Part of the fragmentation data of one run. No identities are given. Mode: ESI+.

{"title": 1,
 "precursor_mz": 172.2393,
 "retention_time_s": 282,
 "mass": [76.0167,114.0909,128.1028,130.0084,130.0401,136.1063,140.1071,140.9492,142.1223,155.0008],
 "ab": [49,52,100,78,55,64,43,41,58,45]}

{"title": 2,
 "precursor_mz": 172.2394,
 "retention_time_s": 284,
 "mass": [109.1032,109.1178,127.1094,128.1096,130.0061,131.9979,155.1123],
 "ab": [98,43,78,49,80,100,41]}

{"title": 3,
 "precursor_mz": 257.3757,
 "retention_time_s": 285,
 "mass": [154.0930,174.9861,187.1672,204.9804,223.0502,224.0528,230.1186,244.0636,255.2268,255.2741],
 "ab": [69,45,45,48,100,58,53,53,18,44]}

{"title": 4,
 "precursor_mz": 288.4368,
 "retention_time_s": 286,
 "mass": [113.0541,144.0968,185.9851,216.9326,232.1183,269.1771,273.2099,274.0172,286.2900,286.7271],
 "ab": [56,52,58,62,75,57,100,52,57,71]}

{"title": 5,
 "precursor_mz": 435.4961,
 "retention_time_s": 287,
 "mass": [111.9840,129.9859,146.0909,217.0469,226.1428,231.1311,285.1457,353.2432,392.2531,433.2205],
 "ab": [83,95,90,71,74,93,100,79,78,72]}

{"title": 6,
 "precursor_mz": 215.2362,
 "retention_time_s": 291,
 "mass": [105.0534,125.0939,156.0678,158.9872,169.0751,169.1527,171.0914,174.9860,194.9640,206.1042],
 "ab": [100,51,39,51,42,52,53,74,45,45]}

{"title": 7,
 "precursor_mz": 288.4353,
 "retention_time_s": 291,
 "mass": [131.0017,140.1093,158.1203,201.1948,230.9885,232.1331,251.1140,253.1488,254.2453,286.2786],
 "ab": [55,53,57,53,65,51,50,54,55,100]}

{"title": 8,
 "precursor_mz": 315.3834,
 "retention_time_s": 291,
 "mass": [97.1012,102.0929,163.1131,242.2978,251.1992,254.1724,255.9838,266.1037,280.1940,313.2183],
 "ab": [65,71,84,65,72,62,65,69,100,65]}

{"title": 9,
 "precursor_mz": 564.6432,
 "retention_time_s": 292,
 "mass": [177.1139,178.1084,218.1090,246.7378,266.1459,323.1740,467.2417,502.3999,525.2847,548.7910],
 "ab": [75,65,59,64,60,64,60,72,72,100]}

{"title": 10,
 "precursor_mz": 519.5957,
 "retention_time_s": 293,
 "mass": [191.0663,217.1579,281.1841,283.9737,394.0317,409.9771,426.9621,427.1636,430.1421,517.2799],
 "ab": [74,90,82,73,92,76,82,79,90,100]}

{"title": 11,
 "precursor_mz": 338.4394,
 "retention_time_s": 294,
 "mass": [97.9679,131.0063,133.8433,198.1359,202.8551,246.9787,264.8589,302.2551,323.2244,325.7406],
 "ab": [73,100,68,67,68,92,87,92,73,97]}

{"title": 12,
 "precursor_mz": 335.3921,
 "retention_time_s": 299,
 "mass": [127.1050,127.8284,137.0668,167.0375,234.9735,290.0044,301.2217,310.7444,318.8856,333.2040],
 "ab": [71,73,92,71,84,100,81,64,63,64]}

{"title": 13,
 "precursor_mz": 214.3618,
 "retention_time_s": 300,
 "mass": [118.0026,148.9255,154.0988,177.0850,194.0956,201.0963,212.2050],
 "ab": [93,68,100,64,95,30,82]}

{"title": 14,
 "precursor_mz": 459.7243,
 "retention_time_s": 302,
 "mass": [135.0105,214.9993,230.2442,231.2471,244.8100,281.0773,314.1804,345.1442,375.1928,376.1184],
 "ab": [22,28,100,74,21,22,26,22,21,25]}

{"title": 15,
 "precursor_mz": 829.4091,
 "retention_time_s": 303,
 "mass": [366.1597,387.2399,430.1792,534.6199,678.8686,726.8559,814.4330,816.1432,826.4576,827.6777],
 "ab": [77,75,79,86,88,82,77,77,100,93]}

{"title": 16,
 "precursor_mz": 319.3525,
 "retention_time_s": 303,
 "mass": [122.0306,140.0368,146.9746,171.0939,182.9553,201.1129,254.9342,256.9269,263.1549,287.0938],
 "ab": [64,100,54,68,61,74,69,58,83,60]}

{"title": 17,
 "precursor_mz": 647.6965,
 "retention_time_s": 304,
 "mass": [135.0035,218.9650,245.1463,291.1641,367.2265,450.9855,487.1659,514.0582,563.0435,607.7556],
 "ab": [82,79,93,88,98,100,82,100,93,93]}

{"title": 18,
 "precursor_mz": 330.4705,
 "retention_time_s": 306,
 "mass": [94.9447,125.0893,133.0982,147.1168,176.8649,181.1563,217.1371,235.9592,265.2666,295.2831],
 "ab": [100,61,80,54,46,59,54,75,75,69]}

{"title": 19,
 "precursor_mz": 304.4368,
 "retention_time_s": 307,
 "mass": [118.0846,152.0005,200.0617,200.9689,207.0479,227.1937,256.2607,256.9300,284.2016,296.1455],
 "ab": [83,76,73,93,75,93,75,73,76,100]}

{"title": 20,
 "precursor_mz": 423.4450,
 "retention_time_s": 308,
 "mass": [128.1165,171.1384,201.1442,216.1273,228.1158,277.8743,284.9808,293.1608,349.0147,421.1932],
 "ab": [70,100,84,66,67,78,83,64,73,64]}

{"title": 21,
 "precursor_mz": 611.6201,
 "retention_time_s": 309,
 "mass": [188.1049,282.7448,284.0880,332.9627,447.2584,497.0894,529.6633,537.8967,553.0884,609.3732],
 "ab": [100,100,84,70,63,67,75,70,64,73]}

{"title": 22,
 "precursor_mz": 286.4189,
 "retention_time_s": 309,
 "mass": [113.0646,130.9904,141.9646,144.8501,169.0183,201.1837,225.1413,248.1090,268.2610,279.1461],
 "ab": [55,55,79,63,51,59,92,53,100,56]}

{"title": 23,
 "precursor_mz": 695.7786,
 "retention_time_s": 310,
 "mass": [112.8870,246.9757,381.2999,390.8472,415.1994,521.1435,549.1413,632.8610,687.9307,693.3879],
 "ab": [63,66,75,54,67,55,83,78,88,100]}

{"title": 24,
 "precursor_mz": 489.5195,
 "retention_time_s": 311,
 "mass": [160.8797,171.1338,359.2444,415.7349,431.2163,474.3011,478.2832,487.2061,487.2578,487.3510],
 "ab": [47,100,48,52,50,50,78,53,51,63]}

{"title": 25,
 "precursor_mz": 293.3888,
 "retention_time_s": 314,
 "mass": [94.0649,161.1348,175.0390,194.0542,212.0023,236.9727,237.1780,251.9856,274.2149,291.1812],
 "ab": [50,100,48,51,45,58,47,53,67,59]}

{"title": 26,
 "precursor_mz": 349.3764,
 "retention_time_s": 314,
 "mass": [135.0154,176.0699,184.1337,221.1497,245.9919,273.1747,327.1323,332.1829,347.1589],
 "ab": [54,54,65,51,71,83,100,60,57]}

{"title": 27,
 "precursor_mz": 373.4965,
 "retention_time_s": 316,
 "mass": [147.0039,238.9957,245.1345,253.9193,254.2448,313.0113,334.1078,354.7034,359.1958,371.1808],
 "ab": [47,59,47,54,100,47,56,57,52,52]}

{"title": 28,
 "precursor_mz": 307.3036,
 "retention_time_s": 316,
 "mass": [167.1046,174.0638,209.0518,214.9474,221.1172,231.1403,244.9850,273.1485,305.1523,305.2032],
 "ab": [75,79,100,77,84,89,84,80,89,89]}

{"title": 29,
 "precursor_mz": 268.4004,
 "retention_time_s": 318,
 "mass": [89.0578,92.0283,131.9417,141.1406,164.8790,174.0923,206.1443,227.1669,250.2446,256.9302],
 "ab": [71,40,100,90,47,66,71,71,67,69]}

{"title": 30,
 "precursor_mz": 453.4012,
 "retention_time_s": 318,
 "mass": [179.0816,239.1551,244.9440,272.9079,310.1026,359.0178,364.9842,377.1534,393.3136,415.1018],
 "ab": [100,73,88,79,79,85,83,67,67,63]}

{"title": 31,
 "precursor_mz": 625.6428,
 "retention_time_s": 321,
 "mass": [135.0059,214.1366,310.2395,484.9724,500.2035,598.5295,620.5517,622.3531,622.8495,623.8622],
 "ab": [77,97,68,68,95,95,100,88,71,85]}

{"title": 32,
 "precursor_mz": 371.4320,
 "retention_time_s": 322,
 "mass": [261.3054,268.2615,269.2626,269.3072,270.2699,277.3435,278.9065,356.2117,357.2158,369.3038],
 "ab": [8,100,13,6,17,8,6,7,8,6]}

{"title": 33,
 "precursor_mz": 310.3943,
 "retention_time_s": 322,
 "mass": [203.9759,211.0931,215.0548,229.0120,230.9160,244.9626,268.2587,269.0199,277.1050,308.2167],
 "ab": [59,77,68,56,93,59,100,59,65,61]}

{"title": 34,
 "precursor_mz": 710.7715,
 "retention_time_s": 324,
 "mass": [145.0248,177.0588,341.8511,591.2271,655.2553,691.4417,699.9070,708.4241,708.9049,710.7614],
 "ab": [61,72,63,64,65,100,65,89,64,80]}

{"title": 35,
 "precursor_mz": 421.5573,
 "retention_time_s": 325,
 "mass": [121.0984,201.9351,251.1647,318.2766,319.2880,320.2799,363.1545,403.2568,419.2190,419.2769],
 "ab": [36,36,35,100,35,42,38,47,39,61]}

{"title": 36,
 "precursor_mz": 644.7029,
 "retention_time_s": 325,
 "mass": [177.1088,199.1652,243.2064,307.1839,311.1233,376.9683,463.2464,465.8668,619.3633,627.4763],
 "ab": [79,100,65,72,64,82,62,67,100,65]}

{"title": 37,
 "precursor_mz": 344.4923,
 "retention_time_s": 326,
 "mass": [225.2181,226.2176,262.2621,275.7360,278.2910,305.2587,306.2816,308.2919,309.3032,326.3091],
 "ab": [28,24,19,16,28,25,19,100,17,43]}

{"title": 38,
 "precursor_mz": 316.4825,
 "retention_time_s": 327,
 "mass": [121.0613,132.8990,175.1443,214.9444,222.9792,240.1073,252.0835,257.9747,261.1258,314.3221],
 "ab": [73,75,69,100,75,88,86,71,63,90]}

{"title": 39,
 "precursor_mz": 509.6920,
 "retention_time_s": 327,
 "mass": [264.1602,265.7408,265.9777,266.2068,267.2100,333.0683,335.1779,467.8020,506.3692,507.2888],
 "ab": [6,6,7,100,21,6,6,9,7,10]}

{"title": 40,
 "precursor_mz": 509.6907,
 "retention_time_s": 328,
 "mass": [135.0084,266.2081,396.6672,398.2381,435.0677,449.7996,455.3406,485.8017,500.2666,507.2899],
 "ab": [23,100,23,27,25,23,22,20,26,27]}

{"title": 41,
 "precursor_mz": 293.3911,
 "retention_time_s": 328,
 "mass": [160.1309,164.0983,181.8028,205.9989,235.1688,272.7767,273.2666,273.3357,288.0526,291.1883],
 "ab": [100,57,72,46,54,32,35,82,51,70]}

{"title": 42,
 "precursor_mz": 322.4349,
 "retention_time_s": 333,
 "mass": [91.9255,111.0449,129.1276,185.1558,205.0890,230.0223,279.1531,282.2501,301.0045,305.6656],
 "ab": [75,55,68,89,100,82,59,59,75,63]}

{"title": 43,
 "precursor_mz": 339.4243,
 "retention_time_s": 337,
 "mass": [177.0264,182.9040,233.1070,283.0521,300.1826,305.1065,314.6988,337.0446,337.1015,337.1915],
 "ab": [15,20,18,17,23,15,14,16,100,14]}

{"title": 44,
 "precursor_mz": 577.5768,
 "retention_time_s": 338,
 "mass": [85.9828,93.0792,229.2048,299.1461,311.1235,311.1687,312.1287,363.2300,488.2162,560.2426],
 "ab": [13,19,14,14,100,16,22,22,14,14]}

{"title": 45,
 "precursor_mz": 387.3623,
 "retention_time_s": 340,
 "mass": [173.0487,253.1928,268.9250,295.8784,305.0968,305.1090,323.1157,342.1377,371.2406,385.2491],
 "ab": [47,38,40,42,100,44,61,40,53,38]}

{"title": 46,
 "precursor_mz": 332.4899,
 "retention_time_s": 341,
 "mass": [106.8823,136.0434,242.0901,255.2677,256.0694,264.9685,270.2776,318.1746,330.2155,330.2408],
 "ab": [82,82,100,77,74,95,90,80,79,74]}

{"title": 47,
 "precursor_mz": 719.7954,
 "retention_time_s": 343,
 "mass": [167.1197,177.1035,283.1095,361.1967,366.9677,393.2030,433.1811,507.3138,547.2823,622.7004],
 "ab": [57,65,57,63,67,68,57,61,68,100]}

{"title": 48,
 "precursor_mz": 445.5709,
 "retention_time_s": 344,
 "mass": [128.0759,199.1644,288.1673,305.9541,320.3155,353.1307,354.1298,365.1479,381.3154,433.1935],
 "ab": [36,100,35,39,43,37,35,36,36,35]}

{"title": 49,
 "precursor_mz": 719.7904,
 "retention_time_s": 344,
 "mass": [151.0798,196.1803,225.2279,308.8532,339.9484,381.2882,414.9319,423.0533,478.1177,716.4679],
 "ab": [80,100,66,69,67,67,74,66,67,69]}

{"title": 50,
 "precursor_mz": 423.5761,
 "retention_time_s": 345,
 "mass": [123.1168,209.0399,228.9458,307.9933,308.9334,319.0986,320.2929,321.2924,403.2726,421.2093],
 "ab": [11,11,12,16,11,13,100,20,12,15]}

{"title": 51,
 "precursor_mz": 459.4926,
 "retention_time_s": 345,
 "mass": [152.0890,177.1087,221.1464,300.9626,341.2077,355.1788,387.1775,418.2008,448.7616,457.2777],
 "ab": [66,66,57,68,100,60,59,62,69,66]}

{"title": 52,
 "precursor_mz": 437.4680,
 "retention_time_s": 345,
 "mass": [100.0825,159.0801,242.1029,320.0768,337.2022,384.1998,397.1385,398.1146,435.2872,437.4653],
 "ab": [83,100,91,91,89,85,83,87,83,89]}

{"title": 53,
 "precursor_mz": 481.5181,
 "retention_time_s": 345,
 "mass": [133.0915,279.1991,337.2643,340.1903,345.1034,389.9937,392.6940,396.2112,479.2276,479.5804],
 "ab": [79,77,72,100,84,86,70,77,81,86]}

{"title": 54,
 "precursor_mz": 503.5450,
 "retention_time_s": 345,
 "mass": [111.0467,130.1582,130.9995,306.0705,387.2323,388.1726,431.1498,469.3518,486.4023,501.2940],
 "ab": [77,77,74,77,89,79,89,89,72,100]}

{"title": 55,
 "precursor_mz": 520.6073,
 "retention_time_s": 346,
 "mass": [96.0805,134.9990,155.1024,184.0699,356.0156,459.3318,474.8644,498.6032,502.3355,507.9908],
 "ab": [62,56,55,100,63,64,57,69,58,56]}

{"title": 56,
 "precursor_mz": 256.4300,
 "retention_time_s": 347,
 "mass": [80.0075,95.0836,123.8575,170.0442,188.0339,196.9809,211.2061,221.1878,239.1491,254.1740],
 "ab": [71,75,78,92,100,75,92,88,100,86]}

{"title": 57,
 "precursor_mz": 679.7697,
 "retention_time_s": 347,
 "mass": [331.1967,394.2098,486.2269,508.6996,632.6306,636.3696,639.1887,647.8251,677.3809,677.3894],
 "ab": [42,40,41,43,46,43,54,43,100,50]}

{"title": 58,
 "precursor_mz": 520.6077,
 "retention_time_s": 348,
 "mass": [109.0618,184.0718,251.1774,314.9926,389.1767,400.3693,410.3646,474.0238,481.3037,517.7605],
 "ab": [71,100,80,58,54,58,85,62,53,59]}

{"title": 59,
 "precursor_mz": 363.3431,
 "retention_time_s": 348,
 "mass": [147.8082,168.9641,198.0184,254.7409,298.1802,304.1956,321.1533,325.1377,361.2309,361.3293],
 "ab": [94,82,88,80,94,86,78,100,82,84]}

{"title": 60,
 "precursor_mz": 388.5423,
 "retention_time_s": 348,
 "mass": [149.0178,191.9146,220.2125,245.1934,247.1290,269.2440,323.1173,373.2303,374.2535,386.3499],
 "ab": [82,82,100,86,82,84,94,100,84,88]}

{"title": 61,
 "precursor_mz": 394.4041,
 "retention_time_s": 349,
 "mass": [93.0678,125.0963,221.1436,223.1306,279.2659,282.8687,317.1186,325.1449,333.1734,392.2143],
 "ab": [71,77,76,79,100,68,71,66,65,73]}

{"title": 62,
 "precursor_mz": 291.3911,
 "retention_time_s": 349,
 "mass": [88.0898,102.0928,107.0864,135.1286,141.1018,149.1328,160.1322,175.1522,273.2161,289.1329],
 "ab": [11,12,12,11,18,12,100,12,20,11]}

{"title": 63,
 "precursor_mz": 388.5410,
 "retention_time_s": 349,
 "mass": [177.0613,221.1170,229.9618,244.0980,269.2446,270.2551,296.2969,345.2188,386.0668,386.2349],
 "ab": [83,74,53,100,74,78,53,55,65,64]}

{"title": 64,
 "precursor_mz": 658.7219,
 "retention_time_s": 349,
 "mass": [135.0038,227.1956,310.1801,311.0007,353.1384,394.2180,530.6027,631.2655,632.3158,656.7239],
 "ab": [88,78,79,67,67,70,78,100,71,72]}

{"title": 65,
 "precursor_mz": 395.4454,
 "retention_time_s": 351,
 "mass": [128.0849,296.1152,311.2146,317.9695,337.1074,362.1958,365.1708,374.1995,385.7070,393.2104],
 "ab": [100,93,89,83,87,89,85,85,87,89]}

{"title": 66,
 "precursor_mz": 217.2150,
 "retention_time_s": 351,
 "mass": [127.9634,131.0018,159.1982,184.0552,197.8504,206.1016,209.0947,215.0755,215.1222],
 "ab": [63,71,100,79,73,87,88,90,94]}

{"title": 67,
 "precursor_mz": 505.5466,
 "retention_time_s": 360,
 "mass": [163.1565,355.1827,373.1110,377.1383,390.1551,402.1269,462.1871,462.2473,486.1174,503.2949],
 "ab": [75,88,68,91,96,65,66,76,71,100]}

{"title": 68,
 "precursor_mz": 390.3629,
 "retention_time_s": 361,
 "mass": [113.1344,184.0795,192.8778,213.1306,224.1452,242.9800,255.2238,325.1412,349.1334,350.1308],
 "ab": [30,42,28,30,30,34,34,33,100,50]}

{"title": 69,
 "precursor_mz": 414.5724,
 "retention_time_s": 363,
 "mass": [93.0659,136.9202,185.0798,228.9611,253.1270,255.2111,321.2030,347.9970,397.1786,412.2612],
 "ab": [80,87,76,76,76,100,80,80,85,84]}

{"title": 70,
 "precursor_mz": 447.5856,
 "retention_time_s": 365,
 "mass": [183.9501,245.0533,277.1386,298.2662,323.3320,344.2878,365.1254,377.0536,387.8125,445.3116],
 "ab": [23,25,26,33,26,27,21,25,21,100]}

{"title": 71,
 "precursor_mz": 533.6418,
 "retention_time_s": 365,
 "mass": [143.8795,146.0909,241.9979,311.2218,403.4850,415.0254,441.1986,447.3564,504.5260,531.3618],
 "ab": [63,63,63,53,52,61,49,53,52,100]}

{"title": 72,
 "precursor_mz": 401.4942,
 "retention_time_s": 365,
 "mass": [199.0755,239.2355,269.2391,284.2593,296.2924,337.1259,350.1832,356.1812,358.9014,399.3121],
 "ab": [63,45,57,45,100,49,79,71,53,78]}

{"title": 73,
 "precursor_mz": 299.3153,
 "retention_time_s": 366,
 "mass": [105.0310,178.1351,211.1020,222.1922,234.0375,257.2508,271.1260,281.2344,282.2664,297.2393],
 "ab": [63,83,100,52,49,73,37,75,48,54]}

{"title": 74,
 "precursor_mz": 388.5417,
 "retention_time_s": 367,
 "mass": [105.0371,114.0952,130.9972,132.1068,251.1111,284.2657,321.0815,329.2045,349.1782,386.2632],
 "ab": [78,100,73,96,80,76,98,84,82,92]}

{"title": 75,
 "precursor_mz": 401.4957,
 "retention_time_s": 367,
 "mass": [97.0660,240.0854,247.1257,284.2556,284.9337,285.3033,296.2916,297.2324,297.2974,399.2630],
 "ab": [84,55,65,59,57,100,57,59,52,58]}

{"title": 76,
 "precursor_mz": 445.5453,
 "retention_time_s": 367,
 "mass": [136.9364,161.0285,165.0324,174.8967,213.9680,225.1203,365.1403,383.1554,426.1652,443.2610],
 "ab": [88,77,82,88,80,86,100,80,80,84]}

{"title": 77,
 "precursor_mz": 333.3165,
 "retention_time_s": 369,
 "mass": [108.0170,117.0794,230.1701,231.2067,237.8771,244.0141,248.9906,254.2140,331.0269,331.1898],
 "ab": [76,66,64,87,62,66,100,51,77,77]}

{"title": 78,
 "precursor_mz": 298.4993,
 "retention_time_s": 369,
 "mass": [97.1072,123.1169,171.1515,233.0955,256.2676,257.2452,261.1064,274.0599,296.1839,296.2113],
 "ab": [47,49,51,58,45,100,54,58,54,58]}

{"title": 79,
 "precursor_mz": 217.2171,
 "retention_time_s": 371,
 "mass": [128.9874,149.0131,153.1290,174.9906,176.0620,186.1263,196.9532,199.1402,207.0742,214.7957],
 "ab": [65,77,90,100,62,90,63,55,48,57]}

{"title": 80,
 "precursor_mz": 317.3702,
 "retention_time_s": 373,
 "mass": [88.9922,202.0880,223.9755,259.1712,267.2739,277.9208,290.1434,315.1021,315.2243,315.3529],
 "ab": [40,28,40,39,30,41,43,34,100,30]}

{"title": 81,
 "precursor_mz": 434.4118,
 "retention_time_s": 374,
 "mass": [243.1615,269.1742,313.1693,313.1966,377.0262,393.1590,394.1561,405.6699,411.1642,412.1762],
 "ab": [40,40,43,100,48,94,57,45,54,40]}

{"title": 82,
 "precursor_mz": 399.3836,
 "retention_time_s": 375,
 "mass": [102.0871,148.0407,171.0996,178.1274,205.0862,283.2625,283.2941,305.1649,332.9595,333.7406],
 "ab": [14,14,16,18,19,100,15,14,17,17]}

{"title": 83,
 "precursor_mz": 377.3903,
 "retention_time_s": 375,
 "mass": [109.0743,279.7286,297.2396,297.2912,298.2455,315.1872,316.9276,329.1220,339.1862,357.1321],
 "ab": [20,14,100,14,21,21,23,15,17,17]}

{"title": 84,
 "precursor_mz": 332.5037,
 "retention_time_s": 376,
 "mass": [119.0876,120.0869,125.1298,153.0896,212.2400,217.0939,239.2387,289.1413,313.3177,316.3788],
 "ab": [77,100,53,68,57,56,68,79,52,58]}

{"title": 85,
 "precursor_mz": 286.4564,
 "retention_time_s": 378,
 "mass": [82.0331,138.8243,157.0963,186.9197,198.0073,211.2033,224.1066,248.1185,268.3000,269.2521],
 "ab": [55,58,55,23,97,67,48,100,57,62]}

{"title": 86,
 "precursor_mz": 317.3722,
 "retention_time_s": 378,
 "mass": [135.0014,237.0430,241.1196,250.2386,251.1239,275.1183,275.1480,315.0986,315.1391,315.2210],
 "ab": [26,24,25,16,17,8,7,18,35,100]}

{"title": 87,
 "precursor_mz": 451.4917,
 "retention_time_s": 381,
 "mass": [113.0561,196.0854,227.2036,237.8861,307.1559,309.2098,349.6729,389.8838,403.3127,412.1842],
 "ab": [59,51,100,53,52,53,59,48,49,48]}

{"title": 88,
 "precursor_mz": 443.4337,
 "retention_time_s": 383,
 "mass": [139.1433,227.9446,263.8821,286.1208,301.2771,363.3106,364.3139,391.1542,407.2550,418.3234],
 "ab": [13,15,13,16,13,100,17,14,14,12]}

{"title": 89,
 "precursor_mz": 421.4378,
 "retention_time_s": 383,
 "mass": [112.1314,123.1147,134.9991,225.8376,252.1939,341.2634,341.3073,342.2658,353.0075,386.2622],
 "ab": [18,13,15,15,14,100,20,24,13,16]}

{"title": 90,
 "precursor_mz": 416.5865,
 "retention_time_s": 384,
 "mass": [125.0918,143.0691,154.9266,217.9388,232.1363,285.0547,297.2750,333.1366,337.9335,351.1567],
 "ab": [30,43,30,31,30,40,46,100,27,27]}

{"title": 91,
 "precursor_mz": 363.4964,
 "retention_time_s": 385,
 "mass": [96.9878,133.0846,158.9596,177.1060,195.1201,257.2461,305.1608,305.2477,317.2032,361.1511],
 "ab": [57,67,58,100,58,55,49,45,43,62]}

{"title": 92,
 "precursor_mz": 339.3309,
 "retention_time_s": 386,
 "mass": [142.9405,143.0285,204.9832,267.2346,279.1492,295.1878,301.1317,317.1501,336.2455,337.1065],
 "ab": [100,71,68,93,63,61,71,71,69,71]}

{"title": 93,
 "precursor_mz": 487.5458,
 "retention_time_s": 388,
 "mass": [133.0842,239.1468,257.2405,259.0942,301.1389,301.2770,407.3333,408.3376,485.2927,485.7985],
 "ab": [17,16,10,10,12,12,100,14,12,13]}

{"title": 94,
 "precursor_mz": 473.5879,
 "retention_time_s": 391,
 "mass": [133.0847,225.1297,260.1328,289.6858,413.2715,415.2438,435.2333,441.2566,464.2832,466.4209],
 "ab": [95,97,100,93,90,90,97,88,93,95]}

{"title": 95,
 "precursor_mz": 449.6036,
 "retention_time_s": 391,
 "mass": [175.1204,201.1300,221.1375,230.0914,259.9624,267.1891,303.1655,336.0924,406.9291,407.1941],
 "ab": [86,66,100,73,70,81,63,70,78,61]}

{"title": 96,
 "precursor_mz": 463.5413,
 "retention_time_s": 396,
 "mass": [147.9925,201.1021,249.1477,301.1667,309.1682,378.1982,398.9613,399.0845,405.2175,461.2978],
 "ab": [84,75,75,100,81,72,79,75,79,81]}

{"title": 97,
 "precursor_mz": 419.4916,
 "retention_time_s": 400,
 "mass": [253.1775,267.1631,292.0206,320.8573,354.1896,357.7787,359.9914,366.9791,373.1225,380.8842],
 "ab": [71,88,88,97,73,73,90,95,83,100]}

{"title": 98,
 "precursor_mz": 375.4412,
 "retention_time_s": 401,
 "mass": [204.0784,237.0460,244.1476,269.2193,274.0565,275.9934,282.0826,295.1948,364.6538,373.1994],
 "ab": [74,77,61,100,49,77,74,62,52,85]}

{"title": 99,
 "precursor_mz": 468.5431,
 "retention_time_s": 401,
 "mass": [275.1544,314.6641,365.2354,425.1184,433.2449,454.3558,457.7680,457.8276,458.3046,465.8292],
 "ab": [70,91,86,84,75,68,100,79,68,71]}

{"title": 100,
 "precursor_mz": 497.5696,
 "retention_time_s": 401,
 "mass": [144.0800,177.1115,250.8022,315.0016,327.2255,403.1689,404.1564,425.2661,480.8801,495.2954],
 "ab": [74,64,95,74,66,63,69,100,63,81]}

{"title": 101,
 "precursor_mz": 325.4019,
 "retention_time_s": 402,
 "mass": [160.1915,265.1485,268.2019,271.0902,281.1245,285.2753,295.2019,299.9042,316.1591,323.2500],
 "ab": [45,46,42,49,45,100,50,45,57,43]}

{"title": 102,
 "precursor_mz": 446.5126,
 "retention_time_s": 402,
 "mass": [108.0874,142.0144,254.1443,255.2303,294.1806,334.9083,355.1905,430.1635,435.7903,443.3369],
 "ab": [92,81,81,92,79,85,89,87,85,100]}

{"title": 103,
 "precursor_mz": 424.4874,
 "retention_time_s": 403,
 "mass": [125.0632,286.8152,305.1028,324.3266,338.2162,359.0341,365.9555,368.0406,385.1923,413.7543],
 "ab": [71,71,71,72,100,74,56,54,85,68]}

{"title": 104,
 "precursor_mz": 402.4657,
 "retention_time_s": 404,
 "mass": [127.1053,142.0384,199.1180,238.1631,258.1382,312.0831,313.1596,389.4176,391.7574,400.3264],
 "ab": [57,60,59,48,54,69,54,70,48,100]}

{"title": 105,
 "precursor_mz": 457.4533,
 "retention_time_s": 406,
 "mass": [118.9381,249.0814,258.9147,283.2567,289.0799,333.2675,391.1031,401.2054,402.1187,455.3317],
 "ab": [96,98,85,85,85,91,87,76,100,78]}

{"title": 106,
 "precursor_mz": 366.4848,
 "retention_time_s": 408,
 "mass": [78.9591,98.9749,172.9916,217.1700,233.1258,275.1942,290.9099,327.2293,350.0640,364.2476],
 "ab": [100,77,75,81,74,92,66,72,81,81]}

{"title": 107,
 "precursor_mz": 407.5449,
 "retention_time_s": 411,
 "mass": [134.0876,135.0154,171.1047,221.1379,239.1461,240.1497,331.1827,369.1211,389.2796,392.2848],
 "ab": [56,48,42,88,100,45,44,44,44,53]}

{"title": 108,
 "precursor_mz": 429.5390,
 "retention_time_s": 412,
 "mass": [95.0826,136.9201,173.0726,219.0624,221.1406,228.2781,311.2922,312.2974,336.9503,427.1311],
 "ab": [17,16,16,20,16,17,100,18,17,16]}

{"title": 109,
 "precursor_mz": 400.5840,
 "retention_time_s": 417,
 "mass": [151.8071,231.1190,258.7454,281.2413,311.2900,332.9484,339.2572,341.2632,365.2699,398.2819],
 "ab": [19,19,25,22,100,45,36,28,22,27]}

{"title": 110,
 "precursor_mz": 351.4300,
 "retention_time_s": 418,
 "mass": [99.0423,139.1105,195.0895,218.1712,269.8272,281.9225,288.3129,295.2875,313.6910,349.1826],
 "ab": [29,30,31,32,35,30,32,34,33,100]}

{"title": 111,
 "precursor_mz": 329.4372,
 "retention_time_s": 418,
 "mass": [97.0661,115.9262,135.1148,149.1304,219.2109,220.2127,221.2207,237.2232,311.2551,327.2151],
 "ab": [61,43,49,49,97,44,43,100,45,73]}

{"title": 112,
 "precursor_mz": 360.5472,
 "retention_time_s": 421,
 "mass": [91.0558,166.2031,211.1892,217.9481,233.0685,269.3015,277.9180,280.1716,297.0376,340.3601],
 "ab": [77,75,82,100,88,88,98,75,69,75]}

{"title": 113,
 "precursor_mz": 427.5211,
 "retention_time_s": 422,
 "mass": [134.9991,149.0664,233.0620,268.1660,287.2899,312.3004,329.2517,355.2429,388.8594,397.2140],
 "ab": [75,100,75,75,78,76,80,71,73,90]}

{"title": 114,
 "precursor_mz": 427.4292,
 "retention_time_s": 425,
 "mass": [179.2098,271.9199,296.0573,311.2882,328.0038,330.2057,333.9623,375.9225,424.2374,425.2787],
 "ab": [51,67,65,100,52,58,48,60,52,98]}

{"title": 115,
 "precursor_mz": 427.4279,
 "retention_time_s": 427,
 "mass": [142.9361,226.9455,233.0744,235.1690,311.3017,319.1027,332.9377,338.2706,425.2855,425.8948],
 "ab": [82,76,78,100,82,80,82,91,100,93]}

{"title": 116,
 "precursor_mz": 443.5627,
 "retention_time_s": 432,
 "mass": [126.0685,273.3191,311.2867,342.2341,377.4398,387.1229,387.2756,420.8012,441.2652,441.7709],
 "ab": [66,52,48,53,56,46,49,46,100,46]}

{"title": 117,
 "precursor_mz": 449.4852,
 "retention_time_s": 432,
 "mass": [145.1016,243.9393,289.1782,362.0709,369.2971,370.2939,375.3282,431.3154,446.3288,447.2710],
 "ab": [14,11,13,13,100,29,12,12,25,23]}

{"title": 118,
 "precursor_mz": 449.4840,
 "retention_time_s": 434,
 "mass": [152.1259,256.8507,297.3389,323.2245,369.2942,370.2950,371.3159,397.4879,447.2584,447.3384],
 "ab": [14,12,12,12,100,32,18,13,15,12]}

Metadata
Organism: Homo sapiens
Mass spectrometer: maXis
Sample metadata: clinical group: healthy; material: skin swab; extract: ethanol-water (1:1); method: electrospray ionization (positive), C18 reverse phase, maXis Impact
Study: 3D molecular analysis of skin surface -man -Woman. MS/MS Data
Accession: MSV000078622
